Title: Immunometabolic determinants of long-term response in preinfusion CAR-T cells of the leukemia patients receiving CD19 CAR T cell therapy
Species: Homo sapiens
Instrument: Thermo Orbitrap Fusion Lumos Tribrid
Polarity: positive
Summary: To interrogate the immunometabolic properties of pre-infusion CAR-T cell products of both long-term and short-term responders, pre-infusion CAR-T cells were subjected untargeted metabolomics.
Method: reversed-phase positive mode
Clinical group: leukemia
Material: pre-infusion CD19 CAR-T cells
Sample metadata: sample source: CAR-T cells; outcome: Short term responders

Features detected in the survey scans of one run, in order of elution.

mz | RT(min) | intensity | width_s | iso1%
881.7559 | 11.95 | 6.3e5 | 5 | 50
703.5753 | 11.95 | 5.8e5 | 7 | 37
576.5072 | 11.95 | 5.7e5 | 12 | -
832.5825 | 11.95 | 5.6e5 | 5 | 47
759.6378 | 11.95 | 5.6e5 | 7 | -
631.5651 | 11.95 | 5.2e5 | 7 | 39
935.5594 | 11.95 | 5.2e5 | 5 | 47
625.5192 | 11.95 | 5.0e5 | 7 | 40
640.6507 | 11.95 | 5.0e5 | 7 | -
772.5846 | 11.95 | 4.3e5 | 8 | 49
800.7111 | 11.95 | 4.3e5 | 12 | -
848.5774 | 11.95 | 3.9e5 | 5 | 78
796.5829 | 11.95 | 3.8e5 | 5 | 59
792.5528 | 11.95 | 3.7e5 | 9 | 58
881.5122 | 11.95 | 3.6e5 | 5 | -
833.6507 | 11.95 | 3.6e5 | 5 | -
762.5051 | 11.95 | 3.3e5 | 5 | -
800.6152 | 11.95 | 3.2e5 | 9 | 65
792.4905 | 11.95 | 3.2e5 | 4 | -
718.5745 | 11.95 | 3.2e5 | 5 | 45
746.5096 | 11.95 | 3.1e5 | 6 | -
824.6466 | 11.95 | 3.1e5 | 8 | -
311.9293 | 11.95 | 3.0e5 | 4 | -
775.5468 | 11.95 | 3.0e5 | 8 | -
855.7434 | 11.95 | 2.9e5 | 10 | -
952.6800 | 11.95 | 2.8e5 | 6 | -
615.5350 | 11.95 | 2.7e5 | 5 | -
883.5289 | 11.95 | 2.6e5 | 5 | -
804.5509 | 11.95 | 2.6e5 | 7 | -
911.7299 | 11.95 | 2.5e5 | 8 | -
929.6947 | 11.95 | 2.5e5 | 5 | -
823.6682 | 11.95 | 2.3e5 | 4 | -
725.5070 | 11.95 | 2.2e5 | 5 | -
730.5371 | 11.95 | 2.1e5 | 10 | -
797.5287 | 11.95 | 2.0e5 | 5 | -
829.5542 | 11.95 | 1.9e5 | 7 | -
781.6208 | 11.95 | 1.8e5 | 10 | -
727.6315 | 11.96 | 1.1e6 | 6 | -
243.9418 | 11.96 | 1.0e6 | 5 | -
835.6659 | 11.96 | 8.6e5 | 5 | 37
720.5540 | 11.96 | 8.3e5 | 7 | 38
907.5280 | 11.96 | 8.2e5 | 4 | 56
800.5799 | 11.96 | 7.9e5 | 10 | 56
930.6965 | 11.96 | 7.4e5 | 5 | -
924.6565 | 11.96 | 7.4e5 | 5 | -
859.5303 | 11.96 | 7.2e5 | 5 | 45
880.5905 | 11.96 | 7.1e5 | 6 | 61
900.6611 | 11.96 | 6.4e5 | 5 | 80
728.5207 | 11.96 | 5.9e5 | 5 | 32
610.1845 | 11.96 | 5.6e5 | 23 | 57
880.6938 | 11.96 | 5.2e5 | 5 | -
720.5906 | 11.96 | 4.5e5 | 9 | 36
925.7433 | 11.96 | 4.5e5 | 5 | -
748.5833 | 11.96 | 4.0e5 | 7 | -
729.6468 | 11.96 | 3.9e5 | 5 | -
796.6244 | 11.96 | 3.9e5 | 9 | -
771.6487 | 11.96 | 3.9e5 | 8 | -
918.5410 | 11.96 | 3.8e5 | 7 | -
184.0734 | 11.96 | 3.7e5 | 10 | -
610.6222 | 11.96 | 3.6e5 | 12 | -
863.5644 | 11.96 | 3.5e5 | 6 | -
379.9168 | 11.96 | 3.5e5 | 4 | -
856.5812 | 11.96 | 3.3e5 | 8 | -
341.3051 | 11.96 | 3.3e5 | 6 | -
889.7465 | 11.96 | 3.2e5 | 11 | -
496.3403 | 11.96 | 3.1e5 | 5 | -
913.7445 | 11.96 | 3.0e5 | 9 | -
772.6211 | 11.96 | 2.8e5 | 9 | 55
876.5697 | 11.96 | 2.8e5 | 5 | -
822.5609 | 11.96 | 2.7e5 | 5 | -
852.6096 | 11.96 | 2.6e5 | 7 | 56
623.3165 | 11.96 | 2.6e5 | 6 | -
921.8242 | 11.96 | 2.6e5 | 15 | -
848.5379 | 11.96 | 2.5e5 | 5 | -
837.5471 | 11.96 | 2.4e5 | 5 | 79
923.6538 | 11.96 | 2.3e5 | 7 | -
955.5267 | 11.96 | 2.2e5 | 3 | -
922.6423 | 11.96 | 2.2e5 | 4 | -
951.8333 | 11.96 | 2.1e5 | 5 | -
755.6558 | 11.96 | 2.1e5 | 7 | -
655.5639 | 11.96 | 2.1e5 | 5 | -
852.7291 | 11.96 | 1.9e5 | 8 | -
794.5667 | 11.96 | 1.9e5 | 6 | -
850.7146 | 11.96 | 1.9e5 | 7 | -
701.5603 | 11.96 | 1.9e5 | 9 | -
329.1572 | 11.96 | 1.7e5 | 7 | -
929.5944 | 11.96 | 1.6e5 | 4 | -
216.9227 | 11.97 | 1.2e6 | 5 | -
178.2864 | 11.97 | 7.2e5 | 4 | -
371.1629 | 11.97 | 4.0e5 | 4 | -
447.9042 | 11.97 | 4.0e5 | 4 | -
218.9198 | 11.97 | 3.9e5 | 4 | -
684.2033 | 11.97 | 3.3e5 | 14 | -
932.7126 | 11.97 | 3.3e5 | 5 | -
175.9542 | 11.97 | 2.6e5 | 5 | -
844.6100 | 11.97 | 2.5e5 | 7 | -
294.9391 | 11.98 | 1.1e6 | 4 | -
536.1657 | 11.98 | 1.1e6 | 16 | -
850.5538 | 11.98 | 7.5e5 | 5 | 56
538.1640 | 11.98 | 3.8e5 | 14 | -
930.6056 | 11.98 | 3.6e5 | 5 | 56
854.5723 | 11.98 | 3.6e5 | 7 | -
796.5235 | 11.98 | 3.1e5 | 6 | -
828.5522 | 11.98 | 3.0e5 | 7 | -
818.6397 | 11.98 | 3.0e5 | 5 | 55
158.1539 | 11.98 | 3.0e5 | 11 | -
908.7150 | 11.98 | 2.5e5 | 5 | -
754.5689 | 11.98 | 2.5e5 | 7 | -
921.7292 | 11.98 | 2.2e5 | 4 | 80
201.0697 | 11.98 | 1.8e5 | 10 | -
910.7252 | 11.98 | 1.7e5 | 2 | -
601.3342 | 11.98 | 1.7e5 | 3 | -
897.7240 | 11.99 | 1.4e6 | 5 | 38
800.6472 | 11.99 | 1.4e6 | 8 | -
130.1589 | 11.99 | 1.2e6 | 6 | -
895.7129 | 11.99 | 1.2e6 | 4 | 70
566.8888 | 11.99 | 1.1e6 | 3 | -
644.6814 | 11.99 | 1.0e6 | 5 | -
178.1227 | 11.99 | 7.4e5 | 4 | -
798.5405 | 11.99 | 6.9e5 | 5 | 40
822.6297 | 11.99 | 6.0e5 | 5 | -
194.1176 | 11.99 | 5.1e5 | 5 | -
999.5150 | 11.99 | 5.0e5 | 5 | 46
420.8851 | 11.99 | 4.9e5 | 5 | -
641.6624 | 11.99 | 4.8e5 | 6 | -
869.6992 | 11.99 | 4.2e5 | 3 | 46
488.8734 | 11.99 | 3.7e5 | 4 | -
654.5539 | 11.99 | 3.3e5 | 6 | -
352.8977 | 11.99 | 3.2e5 | 5 | -
931.7363 | 11.99 | 3.1e5 | 6 | -
1067.5011 | 11.99 | 3.1e5 | 2 | -
923.7378 | 11.99 | 3.1e5 | 4 | -
627.6465 | 11.99 | 3.0e5 | 7 | -
583.3243 | 11.99 | 2.7e5 | 6 | -
643.6778 | 11.99 | 2.6e5 | 6 | -
726.6284 | 11.99 | 2.5e5 | 7 | -
871.7117 | 11.99 | 2.5e5 | 3 | -
928.5910 | 11.99 | 2.4e5 | 5 | -
812.5441 | 11.99 | 2.2e5 | 5 | -
975.5150 | 11.99 | 2.2e5 | 2 | -
515.8912 | 11.99 | 2.1e5 | 4 | -
821.6243 | 11.99 | 1.8e5 | 5 | -
242.9255 | 12.00 | 1.3e6 | 4 | -
186.2217 | 12.00 | 7.9e5 | 3 | -
702.8639 | 12.00 | 7.8e5 | 4 | -
446.8879 | 12.00 | 7.2e5 | 4 | -
634.8762 | 12.00 | 6.7e5 | 2 | -
378.9004 | 12.00 | 5.2e5 | 3 | -
770.8509 | 12.00 | 5.0e5 | 3 | -
514.8754 | 12.00 | 4.7e5 | 3 | -
802.6620 | 12.00 | 4.3e5 | 7 | -
799.6425 | 12.00 | 4.1e5 | 9 | -
838.8379 | 12.00 | 3.8e5 | 4 | -
556.8617 | 12.00 | 3.7e5 | 4 | -
744.8524 | 12.00 | 3.6e5 | 2 | -
214.2529 | 12.00 | 3.3e5 | 3 | -
218.2114 | 12.00 | 3.1e5 | 4 | -
310.9131 | 12.00 | 2.3e5 | 5 | -
142.1590 | 12.00 | 2.3e5 | 3 | -
692.8352 | 12.00 | 1.9e5 | 3 | -
125.0902 | 12.01 | 1.1e6 | 2 | -
540.8896 | 12.01 | 1.1e6 | 4 | -
608.8772 | 12.01 | 8.9e5 | 4 | -
472.9020 | 12.01 | 7.6e5 | 3 | -
156.0421 | 12.01 | 5.9e5 | 3 | -
624.8493 | 12.01 | 4.2e5 | 2 | -
138.0912 | 12.01 | 3.0e5 | 70 | -
718.8378 | 12.01 | 3.0e5 | 2 | -
676.8646 | 12.01 | 2.4e5 | 2 | -
110.0712 | 12.02 | 1.0e6 | 7 | -
152.0706 | 12.02 | 1.9e5 | 5 | -
152.0473 | 12.03 | 2.0e5 | 12 | -
272.9441 | 12.03 | 1.6e5 | 2 | -
126.1025 | 12.04 | 1.0e6 | 6 | -
288.9218 | 12.04 | 4.2e5 | 2 | -
220.9346 | 12.04 | 2.9e5 | 4 | -
512.4679 | 12.04 | 1.6e5 | 6 | -
144.9822 | 12.04 | 1.3e6 | 2 | -
123.0403 | 12.04 | 1.2e6 | 2 | 12
143.9590 | 12.04 | 1.1e6 | 4 | -
140.9616 | 12.04 | 8.9e5 | 3 | -
151.0979 | 12.04 | 8.2e5 | 3 | -
142.9912 | 12.04 | 8.0e5 | 2 | -
113.0166 | 12.04 | 7.6e5 | 3 | -
207.0175 | 12.04 | 7.4e5 | 5 | -
110.0086 | 12.04 | 7.0e5 | 4 | -
181.9883 | 12.04 | 6.9e5 | 3 | -
217.1197 | 12.04 | 6.6e5 | 3 | -
143.9809 | 12.04 | 5.9e5 | 5 | -
145.9544 | 12.04 | 5.9e5 | 2 | -
161.9695 | 12.04 | 5.7e5 | 2 | -
112.9667 | 12.04 | 5.7e5 | 5 | -
111.9843 | 12.04 | 5.6e5 | 2 | -
128.0192 | 12.04 | 5.6e5 | 4 | -
146.9804 | 12.04 | 5.5e5 | 2 | -
188.9787 | 12.04 | 5.1e5 | 2 | -
293.8850 | 12.04 | 4.9e5 | 2 | -
257.9393 | 12.04 | 4.5e5 | 2 | -
192.1244 | 12.04 | 4.2e5 | 2 | -
790.5597 | 12.04 | 4.1e5 | 7 | -
116.9718 | 12.04 | 4.0e5 | 4 | -
298.8776 | 12.04 | 3.8e5 | 2 | -
112.5196 | 12.04 | 3.3e5 | 4 | -
137.0820 | 12.04 | 3.2e5 | 5 | -
176.0931 | 12.04 | 3.2e5 | 4 | -
111.5189 | 12.04 | 3.0e5 | 4 | -
306.8933 | 12.04 | 2.6e5 | 5 | -
303.8840 | 12.04 | 2.5e5 | 5 | -
259.9356 | 12.04 | 2.4e5 | 2 | -
128.0818 | 12.04 | 2.3e5 | 6 | -
144.9569 | 12.04 | 2.0e5 | 3 | -
100.9566 | 12.04 | 1.8e5 | 3 | -
275.9124 | 12.05 | 7.6e5 | 3 | -
139.0177 | 12.05 | 7.5e5 | 2 | -
239.9668 | 12.05 | 6.4e5 | 3 | -
165.9909 | 12.05 | 5.6e5 | 5 | -
154.0050 | 12.05 | 4.3e5 | 5 | -
112.9783 | 12.05 | 3.8e5 | 4 | -
399.7699 | 12.05 | 3.8e5 | 3 | -
314.9438 | 12.05 | 2.9e5 | 3 | -
152.9472 | 12.05 | 2.6e5 | 4 | -
185.9835 | 12.05 | 2.5e5 | 5 | -
300.8780 | 12.05 | 2.5e5 | 3 | -
129.9791 | 12.05 | 2.5e5 | 3 | -
291.9276 | 12.05 | 2.3e5 | 3 | -
270.9196 | 12.05 | 2.2e5 | 3 | -
163.9649 | 12.05 | 2.0e5 | 3 | -
113.0708 | 12.06 | 1.6e6 | 2 | -
143.9968 | 12.06 | 1.4e6 | 4 | -
121.0635 | 12.06 | 3.7e5 | 6 | -
138.1025 | 12.06 | 3.3e5 | 8 | -
102.5355 | 12.06 | 2.4e5 | 3 | -
124.9643 | 12.06 | 1.6e5 | 3 | -
115.9640 | 12.07 | 1.2e6 | 3 | -
139.0178 | 12.07 | 1.1e6 | 3 | -
156.9906 | 12.07 | 6.4e5 | 6 | -
111.5218 | 12.07 | 6.3e5 | 4 | -
195.9935 | 12.07 | 5.2e5 | 21 | -
117.9595 | 12.07 | 3.9e5 | 6 | -
235.9624 | 12.07 | 3.5e5 | 4 | -
100.0112 | 12.07 | 3.3e5 | 4 | -
111.0390 | 12.07 | 1.8e5 | 4 | -
251.9396 | 12.07 | 1.8e5 | 4 | -
165.9828 | 12.08 | 1.0e6 | 9 | -
186.9564 | 12.08 | 7.5e5 | 3 | -
223.9885 | 12.08 | 6.1e5 | 12 | -
132.0035 | 12.08 | 5.7e5 | 4 | -
150.0142 | 12.08 | 3.2e5 | 3 | -
233.9667 | 12.08 | 2.7e5 | 4 | -
126.9719 | 12.08 | 2.5e5 | 16 | -
154.9669 | 12.08 | 2.4e5 | 16 | -
147.0309 | 12.09 | 5.6e5 | 4 | -
173.0301 | 12.09 | 3.3e5 | 3 | -
131.0814 | 12.09 | 2.8e5 | 6 | -
109.0760 | 12.09 | 2.1e5 | 9 | -
130.0974 | 12.09 | 2.0e5 | 5 | -
236.9388 | 12.09 | 1.8e5 | 3 | -
125.0838 | 12.10 | 1.5e6 | 3 | -
202.1086 | 12.10 | 1.0e6 | 5 | -
139.0740 | 12.10 | 5.4e5 | 3 | -
145.0353 | 12.10 | 5.3e5 | 5 | -
167.0927 | 12.10 | 5.0e5 | 5 | -
164.1182 | 12.10 | 4.9e5 | 2 | -
138.0661 | 12.10 | 4.7e5 | 7 | -
181.1085 | 12.10 | 4.2e5 | 7 | -
149.0949 | 12.10 | 3.5e5 | 4 | -
178.1340 | 12.10 | 3.0e5 | 3 | -
112.0504 | 12.10 | 2.9e5 | 6 | -
115.0501 | 12.10 | 2.6e5 | 7 | -
156.0768 | 12.10 | 2.5e5 | 9 | -
152.0819 | 12.10 | 2.1e5 | 6 | -
148.0870 | 12.10 | 2.0e5 | 5 | -
154.0975 | 12.10 | 1.9e5 | 9 | -
202.0888 | 12.10 | 1.7e5 | 3 | -
197.1033 | 12.11 | 1.5e6 | 4 | 7
163.0978 | 12.11 | 1.1e6 | 5 | 8
123.0553 | 12.11 | 7.7e5 | 5 | -
141.0658 | 12.11 | 3.6e5 | 7 | -
176.1057 | 12.11 | 2.6e5 | 5 | -
135.0790 | 12.11 | 2.4e5 | 5 | -
143.0396 | 12.11 | 2.4e5 | 3 | -
130.0078 | 12.11 | 2.1e5 | 4 | -
149.0449 | 12.11 | 1.6e5 | 5 | -
486.4523 | 12.12 | 1.2e6 | 2 | 33
484.4368 | 12.12 | 4.2e5 | 3 | -
166.0974 | 12.12 | 3.9e5 | 4 | -
161.0821 | 12.12 | 3.6e5 | 5 | -
500.4316 | 12.12 | 2.7e5 | 4 | -
137.0821 | 12.13 | 3.3e5 | 3 | -
120.0556 | 12.13 | 1.9e5 | 5 | -
125.0819 | 12.14 | 3.4e5 | 3 | -
123.0553 | 12.15 | 7.5e5 | 3 | -
124.0926 | 12.15 | 4.5e5 | 6 | -
115.0865 | 12.16 | 3.0e5 | 5 | -
122.0964 | 12.18 | 8.7e5 | 3 | -
800.6471 | 12.18 | 6.2e5 | 5 | -
761.5886 | 12.18 | 5.1e5 | 5 | -
338.3420 | 12.18 | 4.3e5 | 4 | -
758.5695 | 12.18 | 3.2e5 | 6 | 58
732.5540 | 12.18 | 2.8e5 | 5 | -
786.6007 | 12.18 | 2.4e5 | 7 | -
799.6431 | 12.18 | 1.6e5 | 5 | -
145.0353 | 12.20 | 6.0e5 | 26 | -
111.0202 | 12.23 | 8.4e5 | 8 | -
130.0079 | 12.23 | 4.7e5 | 5 | -
139.0178 | 12.23 | 2.5e5 | 8 | -
176.0135 | 12.29 | 2.4e5 | 29 | -
172.9563 | 12.33 | 1.8e5 | 26 | -
127.0866 | 12.37 | 3.4e5 | 13 | -
130.0079 | 12.38 | 5.8e5 | 9 | -
125.9862 | 12.42 | 7.8e5 | 17 | -
130.0079 | 12.42 | 5.5e5 | 4 | -
140.0818 | 12.44 | 2.8e5 | 9 | -
115.0865 | 12.49 | 2.9e5 | 12 | -
118.0862 | 12.50 | 1.4e6 | 9 | -
169.9773 | 12.51 | 7.9e5 | 25 | -
130.0079 | 12.51 | 6.1e5 | 5 | -
137.9874 | 12.51 | 5.0e5 | 15 | 6
124.0393 | 12.52 | 2.0e5 | 23 | -
190.9932 | 12.52 | 1.8e5 | 19 | -
113.1073 | 12.53 | 3.9e5 | 12 | -
130.0079 | 12.56 | 5.3e5 | 2 | -
130.9664 | 12.57 | 6.4e5 | 23 | -
130.0079 | 12.61 | 4.6e5 | 4 | -
126.1026 | 12.63 | 2.3e5 | 12 | -
131.0814 | 12.65 | 3.4e5 | 7 | -
127.0866 | 12.65 | 6.5e5 | 13 | -
111.0916 | 12.65 | 1.8e5 | 12 | -
131.0815 | 12.68 | 3.6e5 | 4 | -
115.0865 | 12.69 | 5.3e5 | 15 | -
141.0658 | 12.69 | 4.7e5 | 23 | -
129.1022 | 12.69 | 4.4e5 | 113 | -
140.0818 | 12.70 | 1.1e6 | 8 | -
113.0709 | 12.70 | 5.6e5 | 7 | -
179.0928 | 12.70 | 4.4e5 | 7 | -
145.0972 | 12.70 | 3.2e5 | 145 | -
116.0526 | 12.70 | 2.4e5 | 102 | -
255.1775 | 12.70 | 1.9e5 | 162 | -
185.0922 | 12.71 | 4.1e5 | 145 | 10
201.1234 | 12.71 | 2.9e5 | 148 | 16
171.1127 | 12.71 | 1.9e5 | 10 | -
127.0866 | 12.72 | 8.7e5 | 14 | -
173.1284 | 12.72 | 8.6e5 | 141 | 8
130.0079 | 12.72 | 8.0e5 | 5 | -
113.1073 | 12.72 | 6.9e5 | 19 | -
187.1078 | 12.72 | 3.9e5 | 144 | -
125.0363 | 12.72 | 3.0e5 | 20 | -
137.0708 | 12.72 | 1.9e5 | 14 | -
121.0841 | 12.72 | 1.7e5 | 156 | -
137.9873 | 12.73 | 5.0e5 | 25 | -
176.9720 | 12.73 | 4.1e5 | 69 | -
167.0128 | 12.73 | 4.1e5 | 15 | -
162.9981 | 12.73 | 2.3e5 | 24 | -
111.9844 | 12.73 | 1.9e5 | 21 | -
190.9932 | 12.73 | 1.7e5 | 16 | -
199.9880 | 12.75 | 3.4e5 | 24 | -
130.0079 | 12.76 | 7.2e5 | 4 | -
115.0865 | 12.78 | 4.0e5 | 9 | -
171.9929 | 12.79 | 4.9e5 | 28 | -
125.9862 | 12.80 | 7.6e5 | 10 | -
143.0396 | 12.81 | 8.9e5 | 25 | -
120.0236 | 12.84 | 5.0e5 | 12 | -
193.9891 | 12.84 | 2.1e5 | 68 | -
130.0079 | 12.85 | 7.6e5 | 5 | 5
303.8840 | 12.85 | 1.9e5 | 33 | -
141.0658 | 12.88 | 4.7e5 | 3 | 7
113.1073 | 12.89 | 5.6e5 | 6 | 8
128.9507 | 12.92 | 8.8e5 | 47 | -
127.0866 | 12.93 | 4.8e5 | 10 | -
115.0865 | 12.93 | 4.5e5 | 3 | -
141.0658 | 12.94 | 4.8e5 | 7 | 9
130.9664 | 12.96 | 7.1e5 | 23 | -
120.0236 | 12.96 | 5.4e5 | 5 | -
129.0658 | 12.98 | 3.2e5 | 32 | -
131.9742 | 12.98 | 1.7e5 | 112 | -
124.0393 | 13.00 | 4.1e5 | 26 | -
137.1324 | 13.00 | 3.1e5 | 33 | -
236.9388 | 13.02 | 2.9e5 | 131 | -
120.0236 | 13.03 | 5.9e5 | 6 | -
141.0658 | 13.04 | 5.4e5 | 2 | -
115.0865 | 13.04 | 4.6e5 | 13 | -
129.0658 | 13.04 | 3.6e5 | 4 | -
126.0549 | 13.05 | 3.8e5 | 32 | -
148.9771 | 13.05 | 2.5e5 | 89 | -
113.1073 | 13.06 | 5.8e5 | 7 | -
130.0079 | 13.08 | 9.1e5 | 14 | -
137.1324 | 13.08 | 3.8e5 | 5 | -
125.0363 | 13.09 | 4.1e5 | 21 | -
156.9660 | 13.09 | 3.0e5 | 92 | -
113.1073 | 13.10 | 5.3e5 | 7 | -
114.0549 | 13.10 | 3.3e5 | 32 | -
127.0866 | 13.11 | 4.4e5 | 16 | -
172.9770 | 13.12 | 5.3e5 | 93 | -
102.0130 | 13.13 | 3.5e5 | 118 | -
131.0523 | 13.13 | 1.7e5 | 29 | -
124.0393 | 13.18 | 4.7e5 | 11 | -
176.0135 | 13.18 | 1.9e5 | 81 | -
141.0658 | 13.19 | 6.3e5 | 11 | 10
126.0549 | 13.19 | 4.6e5 | 7 | -
127.0390 | 13.20 | 3.4e5 | 22 | -
